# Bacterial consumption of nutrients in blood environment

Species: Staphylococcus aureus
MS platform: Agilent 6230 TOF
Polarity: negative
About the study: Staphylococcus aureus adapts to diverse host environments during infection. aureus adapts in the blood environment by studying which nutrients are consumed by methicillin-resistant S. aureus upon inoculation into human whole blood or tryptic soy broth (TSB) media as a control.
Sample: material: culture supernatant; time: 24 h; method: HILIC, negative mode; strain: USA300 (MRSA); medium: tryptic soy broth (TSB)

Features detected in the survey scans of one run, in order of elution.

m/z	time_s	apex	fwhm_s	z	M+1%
111.878	509	5.5e3	11	-	-
154.974	515	6.0e3	49	-	-
287.085	516	7.9e3	15	-	-
257.054	516	6.6e3	15	-	-
241.081	517	8.7e3	18	-	-
251.098	517	6.6e3	56	-	-
325.046	518	5.2e3	10	-	-
621.200	520	7.2e3	22	-	-
174.089	521	2.0e4	15	-	-
1141.763	522	6.2e3	15	1	71
266.932	523	7.8e3	95	-	-
428.214	523	7.1e3	26	-	-
220.938	523	5.6e3	28	-	-
299.153	524	1.9e4	35	-	-
685.358	524	7.7e3	20	1	43
757.300	525	1.0e4	24	1	43
374.135	525	5.2e3	10	-	-
740.323	526	1.1e4	21	-	-
668.345	527	6.4e3	18	1	47
827.269	527	5.3e3	12	-	-
649.512	528	2.9e4	99	-	-
756.296	528	2.5e4	24	-	-
568.309	528	5.3e3	29	-	-
252.145	529	2.3e4	30	-	-
677.544	529	8.2e3	95	-	-
220.072	529	5.4e3	49	-	-
526.155	530	1.5e4	19	-	-
672.335	531	2.3e4	25	1	44
587.129	531	7.5e3	18	1	31
488.199	532	2.9e4	20	-	-
367.140	532	1.3e4	47	-	-
610.116	532	5.8e3	16	-	-
228.097	534	2.5e4	30	-	-
489.206	536	7.7e3	22	-	-
510.182	536	7.4e3	18	1	34
135.028	538	6.2e3	134	-	-
382.171	538	5.2e3	39	-	-
197.954	538	5.2e3	51	-	-
186.917	539	7.0e3	76	-	-
90.144	539	6.5e3	11	-	-
